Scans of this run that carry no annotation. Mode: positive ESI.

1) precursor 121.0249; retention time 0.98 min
m/z 79.979,3 / 121.026,100.

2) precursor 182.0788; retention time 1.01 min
m/z 88.927,4 / 100.935,4 / 108.040,14 / 113.906,4 / 113.964,7 / 119.946,6 / 138.060,9 / 139.968,7 / 140.066,20 / 141.957,14 / 152.007,8 / 154.087,4 / 157.977,6 / 159.962,4 / 159.987,4 / 165.054,9 / 177.017,7 / 177.976,4 / 182.081,100.

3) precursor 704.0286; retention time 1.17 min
m/z 268.816,3 / 350.927,4 / 398.806,5 / 466.748,4 / 478.445,15 / 484.946,4 / 557.750,6 / 582.003,3 / 582.388,4 / 583.914,4 / 610.688,4 / 641.731,4 / 644.010,100 / 644.874,3 / 645.018,24 / 646.020,5.

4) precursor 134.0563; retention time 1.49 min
m/z 78.990,6 / 106.062,10 / 114.952,7 / 129.943,6 / 134.056,100.

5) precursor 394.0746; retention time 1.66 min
m/z 96.054,10 / 143.013,5 / 183.102,7 / 218.015,11 / 218.042,95 / 219.038,9 / 256.875,7 / 268.998,5 / 281.871,7 / 290.954,5 / 318.854,5 / 320.066,5 / 331.964,6 / 334.962,6 / 337.097,12 / 337.148,6 / 347.198,7 / 350.800,5 / 376.858,5 / 377.329,5 / 394.077,100.

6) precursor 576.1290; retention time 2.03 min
m/z 174.024,5 / 180.063,5 / 192.032,9 / 193.036,4 / 210.041,6 / 218.012,8 / 236.019,5 / 254.032,18 / 255.035,4 / 272.046,4 / 327.098,9 / 345.108,5 / 346.116,4 / 396.087,3 / 397.074,43 / 398.078,11 / 401.067,3 / 415.080,100 / 416.082,19 / 417.091,6 / 419.075,3 / 434.055,5 / 438.094,3.

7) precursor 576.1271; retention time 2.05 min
m/z 174.021,6 / 180.061,13 / 181.068,4 / 192.056,6 / 210.044,8 / 218.009,8 / 236.028,10 / 239.993,3 / 254.029,12 / 316.009,4 / 316.898,4 / 327.094,5 / 336.025,3 / 345.110,7 / 353.070,4 / 355.981,8 / 358.797,3 / 365.142,4 / 396.074,4 / 396.216,5 / 397.074,60 / 398.078,9 / 399.073,4 / 400.035,3 / 401.057,5 / 402.079,5 / 414.089,3 / 415.031,10 / 415.083,100 / 416.077,13 / 417.088,4 / 419.056,3 / 464.532,5 / 477.324,4 / 517.041,4 / 574.249,3.

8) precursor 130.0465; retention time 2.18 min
m/z 83.054,4 / 84.004,2 / 84.039,66 / 130.046,100.

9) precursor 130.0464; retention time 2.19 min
m/z 83.052,4 / 84.039,43 / 85.042,2 / 112.080,2 / 124.990,2 / 130.047,100.

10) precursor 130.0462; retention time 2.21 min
m/z 83.055,8 / 84.039,39 / 85.038,2 / 130.047,100.

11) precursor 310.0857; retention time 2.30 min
m/z 88.032,4 / 130.047,23 / 181.041,100 / 182.045,8 / 262.988,3 / 281.002,6 / 304.017,4 / 310.087,18.

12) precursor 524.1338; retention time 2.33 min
m/z 135.054,3 / 150.086,4 / 151.092,6 / 165.065,4 / 168.100,9 / 182.060,9 / 212.003,6 / 214.051,3 / 284.145,8 / 285.149,4 / 311.083,3 / 313.132,3 / 346.072,5 / 346.121,92 / 347.127,11 / 348.102,21 / 349.101,3 / 522.155,100 / 524.134,82.

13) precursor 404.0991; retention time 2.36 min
m/z 133.100,5 / 154.947,8 / 165.130,5 / 166.049,6 / 198.077,9 / 213.920,7 / 223.948,9 / 227.121,10 / 228.029,13 / 228.069,70 / 229.066,5 / 279.035,4 / 282.026,5 / 304.896,6 / 319.923,6 / 331.223,4 / 337.104,9 / 340.109,8 / 347.122,9 / 360.108,6 / 370.140,7 / 389.108,4 / 404.103,100.

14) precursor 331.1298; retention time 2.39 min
m/z 107.061,5 / 109.105,8 / 123.086,5 / 133.060,7 / 145.103,8 / 149.057,47 / 150.091,5 / 151.096,14 / 154.077,6 / 157.095,6 / 198.055,32 / 200.128,5 / 211.029,5 / 244.006,6 / 267.037,5 / 267.096,8 / 282.324,5 / 283.126,12 / 284.900,7 / 298.151,6 / 301.070,5 / 312.076,6 / 324.988,8 / 331.129,100.

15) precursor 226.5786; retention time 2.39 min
m/z 76.016,26 / 78.025,8 / 109.079,8 / 120.006,9 / 120.079,29 / 121.018,13 / 122.022,14 / 122.094,10 / 136.076,8 / 137.074,8 / 149.092,8 / 150.085,34 / 151.082,14 / 153.092,12 / 153.996,13 / 155.028,16 / 165.096,14 / 166.066,100 / 168.099,18 / 169.110,11 / 180.039,9 / 181.037,40 / 182.049,27 / 183.044,15 / 185.010,12 / 186.076,11 / 214.120,8 / 220.903,8.

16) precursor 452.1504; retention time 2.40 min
m/z 101.056,3 / 120.075,4 / 149.078,7 / 152.087,7 / 166.090,5 / 177.037,3 / 197.005,3 / 198.994,4 / 232.146,3 / 255.136,3 / 257.149,3 / 267.129,6 / 269.136,3 / 275.089,3 / 277.146,3 / 278.137,3 / 284.142,3 / 285.140,34 / 286.165,6 / 287.150,3 / 299.158,9 / 300.115,3 / 300.164,61 / 301.172,11 / 302.169,5 / 311.035,4 / 314.059,3 / 328.234,4 / 331.128,19 / 332.133,6 / 333.124,3 / 337.114,3 / 346.871,3 / 348.888,3 / 362.031,3 / 452.150,100.

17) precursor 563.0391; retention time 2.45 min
m/z 164.077,3 / 273.128,5 / 293.014,100 / 294.016,17 / 295.011,12 / 296.029,3 / 311.023,6 / 466.002,3.

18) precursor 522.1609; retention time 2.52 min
m/z 149.065,5 / 152.098,6 / 164.059,6 / 168.032,7 / 173.041,5 / 200.041,6 / 224.069,6 / 235.072,6 / 239.139,8 / 299.063,5 / 327.131,6 / 328.045,7 / 335.176,5 / 346.119,6 / 346.153,6 / 348.176,5 / 348.974,6 / 352.792,5 / 355.356,8 / 358.085,7 / 374.121,7 / 375.078,7 / 412.218,6 / 422.052,7 / 423.237,5 / 427.057,5 / 445.142,5 / 461.217,8 / 462.056,7 / 484.136,5 / 489.168,10 / 504.175,5 / 506.779,5 / 519.046,8 / 520.139,32 / 522.154,100.

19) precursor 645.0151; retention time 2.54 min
m/z 149.046,28 / 203.115,27 / 255.982,31 / 274.924,30 / 287.154,24 / 296.797,28 / 306.851,27 / 307.146,34 / 318.168,26 / 319.111,38 / 387.127,26 / 417.871,43 / 426.149,43 / 441.144,27 / 448.841,23 / 449.048,23 / 452.109,22 / 457.259,31 / 482.568,59 / 482.848,34 / 498.103,36 / 502.888,26 / 527.418,43 / 528.798,31 / 531.542,53 / 532.862,23 / 534.772,23 / 540.291,32 / 549.417,31 / 555.493,28 / 587.914,30 / 589.009,26 / 624.033,24 / 645.013,100.

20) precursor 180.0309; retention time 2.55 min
m/z 99.038,3 / 107.067,5 / 122.055,5 / 137.016,2 / 139.061,8 / 149.062,4 / 150.055,7 / 152.074,4 / 165.010,34 / 166.008,3 / 166.049,2 / 167.011,3 / 168.065,10 / 180.034,100.

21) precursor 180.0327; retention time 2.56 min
m/z 83.017,2 / 107.070,2 / 124.065,3 / 136.073,3 / 137.012,4 / 137.080,5 / 139.068,5 / 150.051,11 / 156.972,6 / 163.062,8 / 164.062,3 / 165.009,28 / 166.024,3 / 166.045,2 / 168.059,3 / 180.034,100.

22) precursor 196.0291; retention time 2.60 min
m/z 97.060,3 / 106.056,5 / 121.033,3 / 133.034,10 / 135.114,5 / 144.988,4 / 148.057,10 / 149.034,5 / 151.094,5 / 152.014,3 / 152.972,3 / 154.942,4 / 154.962,3 / 162.006,8 / 162.991,4 / 163.025,3 / 163.049,3 / 164.056,8 / 166.051,4 / 170.981,3 / 196.028,100.

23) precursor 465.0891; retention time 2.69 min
m/z 83.018,8 / 158.916,7 / 163.072,7 / 221.149,6 / 238.102,11 / 261.988,6 / 269.119,6 / 280.070,8 / 287.125,44 / 288.124,6 / 291.122,6 / 295.095,29 / 296.112,21 / 297.123,7 / 303.111,6 / 308.953,7 / 313.100,41 / 314.113,10 / 319.105,6 / 326.063,9 / 333.090,6 / 344.071,33 / 345.299,7 / 346.062,10 / 358.003,8 / 359.913,6 / 361.172,6 / 362.999,7 / 363.957,6 / 366.950,6 / 457.077,6 / 462.197,7 / 462.239,67 / 463.161,18 / 463.237,15 / 465.096,100.

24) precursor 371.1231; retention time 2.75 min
m/z 174.083,5 / 181.083,4 / 190.080,64 / 191.085,8 / 204.027,14 / 206.062,4 / 220.044,16 / 221.030,100 / 222.031,6 / 222.060,5 / 229.924,5 / 240.076,4 / 255.058,4 / 258.967,8 / 292.072,4 / 293.104,5 / 296.111,8 / 299.305,5 / 301.055,10 / 320.066,5 / 328.001,13 / 330.025,4 / 331.949,5 / 335.227,4 / 353.119,12 / 360.014,10 / 369.188,6 / 371.122,65.

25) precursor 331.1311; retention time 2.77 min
m/z 120.066,1 / 120.081,2 / 127.030,1 / 145.040,1 / 146.023,2 / 149.060,11 / 151.092,2 / 180.045,1 / 182.078,1 / 223.126,1 / 240.111,2 / 242.945,1 / 253.107,1 / 255.991,1 / 258.093,1 / 258.132,4 / 261.068,1 / 268.107,1 / 270.110,1 / 272.151,3 / 273.154,3 / 282.138,2 / 283.131,4 / 285.161,2 / 293.014,1 / 293.089,1 / 297.141,2 / 298.147,1 / 298.176,1 / 300.120,2 / 301.036,1 / 316.108,2 / 317.245,1 / 318.905,1 / 329.109,1 / 331.131,100.

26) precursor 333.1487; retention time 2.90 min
m/z 120.080,2 / 131.047,1 / 135.114,2 / 149.054,6 / 150.088,11 / 151.094,9 / 152.088,14 / 166.022,2 / 168.099,6 / 182.062,32 / 183.062,5 / 185.028,1 / 194.094,2 / 223.049,2 / 232.929,1 / 253.198,1 / 268.946,2 / 271.054,2 / 272.203,2 / 272.930,1 / 273.178,2 / 274.932,2 / 276.800,2 / 283.157,2 / 289.902,2 / 291.023,3 / 293.949,2 / 294.876,2 / 298.153,1 / 299.156,1 / 300.165,10 / 316.102,3 / 317.127,2 / 331.133,25 / 331.231,2 / 333.145,100.

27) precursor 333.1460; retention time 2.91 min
m/z 120.076,2 / 136.070,5 / 137.060,1 / 142.014,2 / 147.985,2 / 149.042,1 / 149.057,2 / 150.091,12 / 151.101,8 / 152.087,11 / 168.107,1 / 182.032,1 / 182.061,43 / 183.054,1 / 184.061,2 / 200.771,2 / 250.985,1 / 254.994,1 / 269.110,1 / 283.111,1 / 285.142,1 / 286.155,2 / 287.052,1 / 289.182,1 / 300.163,19 / 301.169,4 / 301.876,2 / 309.990,1 / 313.221,2 / 331.130,16 / 333.147,100.

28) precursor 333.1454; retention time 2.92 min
m/z 105.025,2 / 120.078,3 / 136.068,1 / 149.061,8 / 150.085,7 / 151.066,2 / 151.094,9 / 152.088,9 / 153.088,2 / 153.126,1 / 164.088,1 / 182.061,31 / 183.059,3 / 184.064,3 / 223.020,1 / 272.100,2 / 272.143,2 / 285.083,2 / 298.153,3 / 300.163,10 / 313.219,2 / 316.108,2 / 318.106,1 / 330.107,2 / 331.130,46 / 331.212,3 / 333.144,100.

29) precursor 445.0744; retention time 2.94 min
m/z 99.981,3 / 122.097,3 / 141.016,4 / 150.087,5 / 151.097,12 / 152.087,3 / 164.933,3 / 182.025,4 / 182.061,100 / 183.064,15 / 184.059,5 / 233.104,5 / 235.169,5 / 249.054,4 / 253.174,9 / 268.105,4 / 271.128,3 / 285.138,8 / 300.167,20 / 301.172,3 / 329.085,5 / 345.120,3 / 349.058,4 / 365.048,3 / 365.120,36 / 366.119,9 / 367.116,12 / 375.383,3 / 389.473,5 / 407.055,3 / 425.132,4 / 429.188,4 / 443.214,4.

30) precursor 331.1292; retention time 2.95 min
m/z 85.024,1 / 109.096,2 / 120.078,1 / 127.107,5 / 128.116,1 / 133.100,1 / 144.107,1 / 149.057,5 / 150.090,2 / 157.093,1 / 168.100,1 / 182.063,3 / 209.072,1 / 212.115,1 / 215.133,1 / 240.106,1 / 241.096,1 / 242.090,1 / 243.125,1 / 267.136,1 / 271.150,1 / 272.147,1 / 272.949,1 / 281.036,1 / 283.121,2 / 286.885,1 / 288.923,1 / 297.136,1 / 298.150,1 / 299.153,1 / 300.171,1 / 302.127,1 / 316.107,1 / 329.106,1 / 329.176,1 / 331.130,100.

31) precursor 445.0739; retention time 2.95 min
m/z 109.097,6 / 114.025,6 / 151.093,10 / 152.086,11 / 165.091,4 / 182.062,100 / 183.075,7 / 229.088,4 / 235.171,6 / 247.991,6 / 253.173,5 / 271.077,6 / 275.047,5 / 282.124,8 / 284.931,5 / 285.142,5 / 294.968,6 / 297.133,5 / 299.044,8 / 300.165,29 / 309.003,6 / 309.067,7 / 311.135,7 / 315.923,4 / 332.135,5 / 348.021,6 / 364.113,4 / 365.119,38 / 366.119,4 / 367.115,5 / 385.145,5 / 385.191,6 / 391.074,5 / 442.298,6 / 443.117,5 / 445.071,4.

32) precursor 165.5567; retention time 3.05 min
m/z 84.955,36 / 101.064,29 / 125.053,71 / 125.983,21 / 126.060,65 / 128.044,35 / 135.031,35 / 138.007,50 / 138.068,23 / 142.041,25 / 143.993,29 / 148.072,100 / 149.079,37 / 155.061,25 / 156.044,26.

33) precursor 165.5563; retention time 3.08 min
m/z 84.959,82 / 104.022,70 / 117.051,91 / 126.060,100 / 135.036,67 / 149.072,79 / 156.047,94 / 162.004,61.

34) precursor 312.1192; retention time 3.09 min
m/z 85.010,4 / 107.079,7 / 132.076,6 / 137.086,6 / 149.054,7 / 149.087,4 / 183.124,6 / 190.978,6 / 191.102,6 / 193.085,4 / 216.871,4 / 225.043,5 / 232.064,5 / 235.106,5 / 236.125,6 / 241.024,5 / 251.127,12 / 252.963,5 / 272.200,4 / 276.142,5 / 277.151,13 / 283.983,5 / 292.066,6 / 295.094,5 / 296.178,6 / 310.202,69 / 312.121,100.

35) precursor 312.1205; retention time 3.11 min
m/z 85.024,16 / 121.097,5 / 139.112,3 / 144.095,2 / 149.058,13 / 177.018,2 / 223.149,3 / 230.067,4 / 251.126,10 / 253.142,4 / 269.014,2 / 277.139,4 / 293.063,2 / 310.116,2 / 310.200,72 / 312.119,100.

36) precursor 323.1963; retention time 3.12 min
m/z 75.096,10 / 184.104,8 / 202.869,10 / 227.149,10 / 230.952,9 / 242.140,7 / 265.916,9 / 267.082,8 / 275.149,8 / 287.199,8 / 288.227,7 / 294.086,10 / 321.162,9 / 323.195,100.

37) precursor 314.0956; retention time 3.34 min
m/z 85.025,21 / 138.033,6 / 149.054,30 / 152.975,14 / 171.138,5 / 176.951,5 / 194.997,4 / 214.991,4 / 227.123,9 / 253.094,4 / 254.930,8 / 255.011,4 / 255.108,8 / 255.154,11 / 256.173,7 / 267.115,6 / 270.977,5 / 272.928,4 / 273.946,8 / 274.992,13 / 280.101,6 / 281.112,5 / 281.920,8 / 287.148,5 / 312.217,10 / 314.096,100.

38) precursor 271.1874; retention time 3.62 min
m/z 138.956,5 / 163.002,6 / 171.082,7 / 206.864,9 / 271.187,100.

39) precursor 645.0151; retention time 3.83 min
m/z 220.996,51 / 238.885,67 / 328.843,42 / 329.129,44 / 347.078,62 / 355.189,58 / 377.002,44 / 452.056,40 / 458.957,64 / 464.919,64 / 466.783,42 / 485.027,47 / 497.784,71 / 514.878,38 / 523.041,56 / 531.859,40 / 547.227,51 / 551.024,42 / 565.035,53 / 582.053,36 / 585.996,38 / 587.089,38 / 587.308,100 / 598.464,82 / 600.944,49 / 615.720,44 / 626.104,44 / 638.680,36 / 642.941,36 / 645.013,98.

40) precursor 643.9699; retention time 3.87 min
m/z 235.036,68 / 345.062,55 / 345.156,42 / 463.768,45 / 466.311,42 / 469.997,55 / 502.015,100 / 517.830,74 / 528.260,63 / 540.958,53 / 543.195,47 / 561.046,47 / 571.768,66 / 588.856,47 / 598.946,47 / 640.998,47.

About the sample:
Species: Homo sapiens
Acquired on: maXis
Material: urine
Clinical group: healthy
Study: DrugMetabolism
